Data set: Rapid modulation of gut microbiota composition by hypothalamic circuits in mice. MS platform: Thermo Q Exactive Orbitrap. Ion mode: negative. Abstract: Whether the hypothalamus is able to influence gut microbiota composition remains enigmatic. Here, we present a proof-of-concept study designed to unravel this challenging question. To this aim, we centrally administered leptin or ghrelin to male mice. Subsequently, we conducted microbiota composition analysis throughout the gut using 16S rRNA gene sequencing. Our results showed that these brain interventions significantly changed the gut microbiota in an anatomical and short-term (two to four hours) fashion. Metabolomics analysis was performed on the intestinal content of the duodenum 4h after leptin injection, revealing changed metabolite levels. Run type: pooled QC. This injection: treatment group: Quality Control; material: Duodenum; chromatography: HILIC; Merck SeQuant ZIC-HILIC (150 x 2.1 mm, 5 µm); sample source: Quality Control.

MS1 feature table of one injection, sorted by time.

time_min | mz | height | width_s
0.62 | 453.2855 | 2.4e4 | 16
0.62 | 219.0148 | 2.3e4 | 16
0.68 | 182.9984 | 2.7e5 | 29
0.73 | 91.0073 | 4.8e5 | 49
0.78 | 405.1953 | 2.6e5 | 13
0.78 | 333.1710 | 1.5e5 | 20
0.84 | 309.1740 | 7.5e5 | 10
0.89 | 279.2331 | 8.3e5 | 13
0.89 | 467.2995 | 7.3e5 | 10
0.89 | 565.2847 | 5.5e5 | 13
0.89 | 361.2025 | 3.8e5 | 10
0.89 | 353.2004 | 2.9e5 | 16
0.89 | 583.2955 | 2.8e5 | 10
0.89 | 347.1870 | 1.7e5 | 13
0.89 | 283.2641 | 9.7e4 | 26
0.89 | 353.2702 | 6.4e4 | 23
0.95 | 389.2007 | 6.0e5 | 10
0.95 | 393.1929 | 5.7e5 | 23
0.95 | 391.1790 | 5.6e5 | 17
0.95 | 375.1850 | 5.6e5 | 13
0.95 | 375.2757 | 4.9e5 | 17
0.95 | 377.1984 | 4.7e5 | 17
0.95 | 363.1818 | 3.1e5 | 13
0.95 | 435.2769 | 2.6e5 | 30
0.95 | 407.2110 | 1.9e5 | 20
0.95 | 379.2137 | 1.7e5 | 13
0.95 | 599.5001 | 1.7e5 | 17
0.95 | 365.1977 | 1.5e5 | 17
0.95 | 349.1661 | 9.3e4 | 23
0.95 | 365.2469 | 9.3e4 | 23
0.95 | 91.9908 | 5.5e4 | 20
0.95 | 361.1667 | 5.1e4 | 30
1.00 | 68.9958 | 7.9e5 | 13
1.00 | 91.0013 | 7.3e5 | 39
1.00 | 349.2413 | 3.6e5 | 13
1.00 | 187.0986 | 3.5e5 | 17
1.00 | 158.0834 | 1.9e5 | 20
1.00 | 79.9565 | 1.2e5 | 20
1.00 | 102.0206 | 9.8e4 | 33
1.00 | 79.9550 | 4.9e4 | 20
1.06 | 515.2669 | 4.4e5 | 10
1.06 | 510.2528 | 4.0e5 | 13
1.06 | 96.0099 | 2.4e5 | 17
1.06 | 90.9807 | 1.6e5 | 17
1.06 | 554.3166 | 1.5e5 | 23
1.06 | 323.1286 | 1.1e5 | 13
1.12 | 331.1224 | 9.0e5 | 10
1.12 | 313.0995 | 6.0e5 | 26
1.12 | 235.0259 | 4.7e5 | 10
1.12 | 278.1069 | 1.8e5 | 13
1.12 | 82.9465 | 4.5e4 | 20
1.17 | 340.1188 | 9.2e5 | 17
1.17 | 148.0450 | 7.6e5 | 10
1.17 | 141.9249 | 7.0e5 | 10
1.17 | 138.0209 | 5.5e5 | 13
1.17 | 185.0829 | 3.8e5 | 17
1.17 | 121.0057 | 3.0e5 | 13
1.17 | 395.2082 | 2.1e5 | 52
1.17 | 134.8959 | 2.1e5 | 32
1.17 | 233.1552 | 1.1e5 | 23
1.17 | 132.0501 | 1.0e5 | 20
1.17 | 138.0321 | 7.9e4 | 46
1.17 | 126.0210 | 7.9e4 | 13
1.17 | 280.0608 | 7.9e4 | 13
1.17 | 137.0005 | 7.9e4 | 23
1.17 | 416.2651 | 7.8e4 | 23
1.17 | 92.9755 | 4.0e4 | 13
1.17 | 133.9930 | 3.4e4 | 13
1.23 | 271.2276 | 6.8e5 | 13
1.23 | 281.0989 | 5.2e5 | 16
1.23 | 253.1811 | 3.9e5 | 23
1.23 | 171.0674 | 2.4e5 | 17
1.23 | 255.1602 | 2.4e5 | 23
1.23 | 118.0173 | 1.4e5 | 32
1.23 | 379.1765 | 1.3e5 | 20
1.23 | 156.0063 | 7.1e4 | 13
1.23 | 163.0264 | 5.9e4 | 17
1.23 | 403.3067 | 2.9e4 | 13
1.28 | 218.9657 | 5.0e5 | 23
1.28 | 61.9864 | 4.9e5 | 13
1.28 | 134.0009 | 4.2e5 | 13
1.28 | 124.9562 | 3.7e5 | 13
1.28 | 227.1294 | 3.7e5 | 13
1.28 | 329.2334 | 3.0e5 | 13
1.28 | 185.1192 | 2.9e5 | 13
1.28 | 227.0932 | 2.4e5 | 23
1.28 | 220.9630 | 1.5e5 | 23
1.28 | 126.9304 | 9.5e4 | 16
1.34 | 143.0361 | 9.4e5 | 16
1.34 | 112.9564 | 8.9e5 | 10
1.34 | 287.0358 | 8.5e5 | 13
1.34 | 285.1707 | 8.0e5 | 26
1.34 | 235.0649 | 6.8e5 | 19
1.34 | 137.0256 | 6.3e5 | 16
1.34 | 201.1140 | 6.1e5 | 13
1.34 | 377.1583 | 5.7e5 | 16
1.34 | 113.0258 | 3.6e5 | 13
1.34 | 501.3213 | 2.8e5 | 13
1.34 | 145.0883 | 2.8e5 | 10
1.34 | 387.2393 | 2.6e5 | 13
1.34 | 371.2442 | 2.6e5 | 16
1.34 | 348.1669 | 1.6e5 | 10
1.34 | 269.1394 | 1.1e5 | 16
1.39 | 389.2547 | 7.2e5 | 10
1.39 | 283.1551 | 5.9e5 | 10
1.39 | 144.9246 | 5.7e5 | 16
1.39 | 133.0155 | 5.2e5 | 19
1.39 | 125.0257 | 5.1e5 | 26
1.39 | 214.1091 | 3.3e5 | 23
1.39 | 71.0138 | 2.3e5 | 16
1.39 | 349.2022 | 2.2e5 | 10
1.39 | 94.0054 | 1.8e5 | 13
1.39 | 365.1976 | 1.2e5 | 29
1.39 | 136.8929 | 7.3e4 | 20
1.39 | 126.0322 | 6.6e4 | 16
1.39 | 118.0523 | 5.4e4 | 42
1.44 | 405.2647 | 7.8e5 | 10
1.44 | 195.0340 | 5.8e5 | 13
1.44 | 161.0466 | 5.5e5 | 16
1.44 | 156.0676 | 4.2e5 | 23
1.44 | 173.0829 | 3.9e5 | 23
1.44 | 175.0985 | 3.6e5 | 16
1.44 | 241.1085 | 2.3e5 | 10
1.44 | 73.9708 | 8.5e4 | 32
1.50 | 144.0677 | 8.8e5 | 10
1.50 | 96.9611 | 7.7e5 | 10
1.50 | 159.0673 | 5.6e5 | 16
1.50 | 142.0521 | 5.0e5 | 13
1.50 | 96.0098 | 4.7e5 | 10
1.50 | 79.9571 | 4.3e5 | 32
1.50 | 183.0048 | 3.5e5 | 26
1.50 | 188.0936 | 3.1e5 | 13
1.50 | 216.1246 | 3.1e5 | 13
1.50 | 249.0438 | 2.6e5 | 13
1.50 | 163.0413 | 2.3e5 | 19
1.50 | 187.0620 | 2.3e5 | 13
1.50 | 391.1790 | 2.2e5 | 23
1.50 | 151.0412 | 2.0e5 | 29
1.50 | 162.9836 | 1.8e5 | 13
1.50 | 171.0787 | 1.6e5 | 19
1.50 | 79.9556 | 1.4e5 | 29
1.50 | 147.0311 | 9.1e4 | 62
1.55 | 175.0620 | 5.7e5 | 13
1.55 | 409.1894 | 5.2e5 | 10
1.55 | 89.0308 | 4.5e5 | 13
1.55 | 393.1948 | 3.6e5 | 16
1.55 | 342.2475 | 3.3e5 | 16
1.55 | 251.0594 | 2.7e5 | 39
1.55 | 291.0910 | 2.5e5 | 16
1.55 | 583.2947 | 2.5e5 | 10
1.55 | 118.9054 | 2.3e5 | 19
1.55 | 116.9084 | 2.1e5 | 13
1.55 | 160.8981 | 1.5e5 | 16
1.55 | 203.0934 | 1.1e5 | 22
1.55 | 122.0010 | 1.0e5 | 42
1.55 | 399.2035 | 9.5e4 | 26
1.55 | 162.8953 | 8.6e4 | 29
1.55 | 105.0205 | 8.4e4 | 39
1.60 | 203.0504 | 9.0e5 | 16
1.60 | 348.1488 | 5.6e5 | 10
1.60 | 233.0492 | 2.2e5 | 10
1.60 | 383.2080 | 1.1e5 | 32
1.60 | 511.3271 | 9.7e4 | 16
1.60 | 169.0630 | 8.2e4 | 13
1.60 | 397.2242 | 8.0e4 | 19
1.66 | 260.0232 | 7.5e5 | 13
1.66 | 469.2808 | 2.7e5 | 13
1.66 | 471.2424 | 1.5e5 | 13
1.66 | 423.2748 | 9.0e4 | 36
1.71 | 261.0073 | 7.6e5 | 13
1.71 | 385.1870 | 7.3e5 | 13
1.71 | 401.2190 | 6.4e5 | 19
1.71 | 132.8691 | 6.2e5 | 29
1.71 | 188.9505 | 4.5e5 | 23
1.71 | 388.1801 | 3.6e5 | 10
1.71 | 137.0368 | 3.4e5 | 16
1.71 | 311.0234 | 1.9e5 | 10
1.71 | 300.0573 | 1.6e5 | 10
1.71 | 178.9782 | 1.0e5 | 169
1.71 | 358.1696 | 9.5e4 | 16
1.71 | 411.2025 | 9.3e4 | 23
1.77 | 133.0519 | 9.1e5 | 16
1.77 | 188.0937 | 7.8e5 | 13
1.77 | 91.0287 | 7.5e5 | 13
1.77 | 145.0154 | 4.1e5 | 13
1.77 | 379.2130 | 4.0e5 | 23
1.77 | 377.1976 | 2.4e5 | 13
1.77 | 84.0096 | 2.3e5 | 23
1.77 | 303.0832 | 2.1e5 | 16
1.77 | 182.9809 | 1.9e5 | 20
1.77 | 465.3220 | 1.7e5 | 16
1.77 | 189.0778 | 1.6e5 | 29
1.77 | 229.0052 | 1.5e5 | 72
1.77 | 230.1036 | 1.4e5 | 16
1.77 | 425.2183 | 6.9e4 | 23
1.82 | 159.0310 | 8.4e5 | 16
1.82 | 71.0139 | 8.3e5 | 13
1.82 | 273.0376 | 8.3e5 | 20
1.82 | 187.0257 | 6.8e5 | 10
1.82 | 260.1502 | 4.7e5 | 10
